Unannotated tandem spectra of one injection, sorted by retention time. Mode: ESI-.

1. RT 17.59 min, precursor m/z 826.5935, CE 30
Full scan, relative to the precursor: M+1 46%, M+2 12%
Major (> 33 %):
295.2642
Moderate (8–33 %):
466.3307; 744.5920
Minor (≤ 8 %):
296.2670; 448.3221; 745.5969

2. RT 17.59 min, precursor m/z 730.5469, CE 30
Major (> 33 %):
269.2486
Moderate (8–33 %):
281.2484; 478.3330
Minor (≤ 8 %):
140.0126; 255.2339; 267.2326; 269.2859; 270.2539; 282.2542; 283.2646; 460.3176

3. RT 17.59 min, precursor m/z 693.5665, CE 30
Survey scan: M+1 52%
Major (> 33 %):
84.1164; 91.0120; 106.8893; 146.0050; 158.9775

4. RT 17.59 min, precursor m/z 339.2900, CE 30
Major (> 33 %):
339.2882
Moderate (8–33 %):
70.9859; 172.1500; 203.9742; 334.9674

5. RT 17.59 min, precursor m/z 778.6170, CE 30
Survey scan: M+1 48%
Major (> 33 %):
141.0167
Minor (≤ 8 %):
172.9428; 190.7115; 353.6469; 584.6314

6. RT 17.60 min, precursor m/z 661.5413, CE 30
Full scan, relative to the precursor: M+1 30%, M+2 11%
Major (> 33 %):
259.3245; 312.3663; 369.1267; 650.8457

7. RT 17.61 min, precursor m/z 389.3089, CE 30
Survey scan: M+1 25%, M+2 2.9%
Major (> 33 %):
59.0138
Minor (≤ 8 %):
87.0090

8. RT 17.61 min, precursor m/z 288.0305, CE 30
Major (> 33 %):
59.0138
Moderate (8–33 %):
203.9729; 227.9731
Minor (≤ 8 %):
185.9624; 228.9814

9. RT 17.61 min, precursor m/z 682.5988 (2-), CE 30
Major (> 33 %):
622.5782; 636.5944
Moderate (8–33 %):
623.5768; 885.5487; 1292.5551
Minor (≤ 8 %):
176.1093; 187.6661; 380.3518; 637.6011; 800.0167

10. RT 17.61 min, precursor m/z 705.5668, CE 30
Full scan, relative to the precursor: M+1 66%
Major (> 33 %):
107.7389; 144.1842; 152.9966; 460.3224

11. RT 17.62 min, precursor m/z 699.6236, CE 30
Major (> 33 %):
639.6069
Moderate (8–33 %):
113.8542; 396.3842; 638.5958; 698.0663
Minor (≤ 8 %):
369.9559; 626.2699; 640.6006

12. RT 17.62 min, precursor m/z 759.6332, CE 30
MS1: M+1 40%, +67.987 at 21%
Major (> 33 %):
121.0294; 637.5983
Moderate (8–33 %):
269.2484; 295.2653; 296.2696; 565.4315; 636.5981; 706.9471

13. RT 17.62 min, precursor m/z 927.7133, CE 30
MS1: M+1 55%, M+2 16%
Major (> 33 %):
196.9010; 203.8238; 270.9291; 476.9930

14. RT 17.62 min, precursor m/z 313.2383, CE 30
Major (> 33 %):
59.0139; 91.0223; 313.2395
Moderate (8–33 %):
160.8952; 173.7972; 212.1917

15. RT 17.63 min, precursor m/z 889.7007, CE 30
Major (> 33 %):
168.0431; 295.2642; 311.2955; 815.6565
Moderate (8–33 %):
267.2333; 268.2377; 296.2679; 312.2998; 339.3278; 816.6591
Minor (≤ 8 %):
281.2500; 324.3019; 340.3316

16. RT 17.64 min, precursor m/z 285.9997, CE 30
Major (> 33 %):
59.0139
Moderate (8–33 %):
256.9047; 267.1941

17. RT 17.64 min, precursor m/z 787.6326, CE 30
Major (> 33 %):
140.0119; 281.2488; 282.2517; 361.1335; 787.6270
Moderate (8–33 %):
267.2328; 268.2369; 295.2658; 296.2691; 309.2809; 310.2838; 325.3106; 326.3147
Minor (≤ 8 %):
135.8932; 149.1008; 197.0697; 311.2938; 312.2969; 339.3275; 340.3334; 362.1377; 595.5883

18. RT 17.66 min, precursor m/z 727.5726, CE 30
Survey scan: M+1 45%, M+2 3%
Major (> 33 %):
255.2327; 283.2644; 668.6201
Moderate (8–33 %):
163.0610; 281.2481; 383.3520; 426.3962
Minor (≤ 8 %):
283.3009; 337.3477; 382.3686; 438.3978

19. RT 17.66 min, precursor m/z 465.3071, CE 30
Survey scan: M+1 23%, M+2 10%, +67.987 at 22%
Major (> 33 %):
59.0138; 405.2863
Moderate (8–33 %):
86.4510; 158.3990; 260.4054; 268.5680; 379.8549

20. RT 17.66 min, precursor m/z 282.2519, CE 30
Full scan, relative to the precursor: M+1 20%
Major (> 33 %):
282.2516
Minor (≤ 8 %):
50.8219; 54.7621; 87.4450; 92.5796; 98.7965; 110.4767; 118.7030

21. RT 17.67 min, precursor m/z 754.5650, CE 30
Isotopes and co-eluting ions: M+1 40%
Major (> 33 %):
100.9336; 158.9753
Minor (≤ 8 %):
159.0673; 222.7973; 591.0850

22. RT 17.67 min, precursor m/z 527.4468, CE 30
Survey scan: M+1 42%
Major (> 33 %):
527.4474
Minor (≤ 8 %):
61.9882; 64.0001; 88.9381; 237.2738

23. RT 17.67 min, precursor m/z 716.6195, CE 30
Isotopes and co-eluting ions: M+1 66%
Major (> 33 %):
121.0293
Moderate (8–33 %):
267.2352
Minor (≤ 8 %):
227.9236; 269.0434; 269.2487; 311.9939; 399.0581; 691.7491

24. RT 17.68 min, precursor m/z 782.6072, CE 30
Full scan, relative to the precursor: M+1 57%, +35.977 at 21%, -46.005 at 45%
Major (> 33 %):
112.9854; 309.2794; 750.5805; 782.6165
Minor (≤ 8 %):
145.0499; 158.9765; 269.7614; 310.2864

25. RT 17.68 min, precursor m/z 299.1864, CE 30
Major (> 33 %):
59.0138; 217.0031; 299.1896
Moderate (8–33 %):
87.0089

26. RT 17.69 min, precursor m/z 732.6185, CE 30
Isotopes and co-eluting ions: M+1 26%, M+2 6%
Major (> 33 %):
269.2482
Moderate (8–33 %):
81.3832; 88.7454; 480.3577

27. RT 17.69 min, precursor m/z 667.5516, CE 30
Major (> 33 %):
607.5866
Moderate (8–33 %):
241.2171; 253.2165; 337.3460; 364.3601; 365.3613; 383.3525; 426.3964; 438.3939; 577.5790; 606.5859
Minor (≤ 8 %):
223.2075; 249.2213; 255.2329; 302.2707; 322.3206; 338.3440; 339.3430; 380.3537; 381.3584; 382.3701; 575.5627; 607.4605; 608.5895; 632.6000; 650.6047

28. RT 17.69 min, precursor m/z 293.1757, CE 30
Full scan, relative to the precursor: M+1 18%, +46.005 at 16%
Major (> 33 %):
77.0049; 192.1161; 193.1613; 249.1860; 293.1781
Moderate (8–33 %):
84.8833; 221.1555; 234.0047

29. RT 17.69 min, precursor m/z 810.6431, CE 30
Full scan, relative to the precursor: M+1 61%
Major (> 33 %):
141.0172
Moderate (8–33 %):
85.9385; 281.2488; 668.6181

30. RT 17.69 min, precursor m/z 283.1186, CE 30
Major (> 33 %):
201.0264

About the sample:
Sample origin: Caenorhabditis elegans
Mass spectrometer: Thermo Orbitrap ID-X Tribrid
Preparation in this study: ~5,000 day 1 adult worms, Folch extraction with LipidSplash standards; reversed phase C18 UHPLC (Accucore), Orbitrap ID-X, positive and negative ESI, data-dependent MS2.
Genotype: wild type
Medium: NGM plates with OP50, 51 mM NaCl
Material: whole worms (day 1 adults)
Method: negative mode lipidomics, C18
Time: day 1 adult
Title: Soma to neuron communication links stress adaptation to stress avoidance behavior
